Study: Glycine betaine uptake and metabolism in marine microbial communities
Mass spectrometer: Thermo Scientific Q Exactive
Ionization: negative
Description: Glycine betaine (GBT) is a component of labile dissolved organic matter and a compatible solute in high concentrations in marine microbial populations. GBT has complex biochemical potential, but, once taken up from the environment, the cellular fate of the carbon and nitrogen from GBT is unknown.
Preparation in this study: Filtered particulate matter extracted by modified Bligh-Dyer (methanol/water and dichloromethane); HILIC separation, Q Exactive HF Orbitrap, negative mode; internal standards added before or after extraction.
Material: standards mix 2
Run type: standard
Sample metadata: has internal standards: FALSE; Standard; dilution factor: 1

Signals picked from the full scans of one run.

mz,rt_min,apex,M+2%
134.035,18.90,5.2e5,-
186.078,18.90,3.6e5,-
162.067,18.90,3.1e5,-
147.067,18.90,2.7e5,-
173.046,18.90,2.2e5,-
144.056,18.90,2.0e5,-
119.024,18.90,1.9e5,-
190.073,18.90,1.6e5,-
166.062,18.90,1.5e5,-
173.082,18.90,1.5e5,-
72.992,18.90,1.4e5,-
134.071,18.90,1.3e5,-
216.089,18.90,1.3e5,-
184.062,18.90,1.1e5,-
136.051,18.92,6.8e5,-
131.035,18.92,6.0e5,-
120.056,18.92,5.5e5,-
157.051,18.92,5.2e5,-
92.024,18.92,4.8e5,-
105.045,18.92,4.6e5,-
171.067,18.92,4.6e5,-
107.024,18.92,4.3e5,-
95.024,18.92,4.1e5,-
175.062,18.92,3.6e5,-
90.009,18.92,2.3e5,-
189.078,18.92,2.3e5,-
93.008,18.92,2.0e5,-
146.035,18.92,1.5e5,-
161.046,18.92,1.0e5,-
65.013,18.93,6.6e5,-
174.067,18.93,1.2e5,-
68.013,18.95,6.4e5,-
61.991,18.95,1.5e5,-
61.027,18.96,3.3e5,-
214.080,18.96,1.3e5,-
94.029,18.96,1.2e5,-
112.998,19.00,1.5e5,-
116.933,19.01,8.3e4,-
256.947,19.04,1.6e5,-
238.949,19.06,2.2e5,-
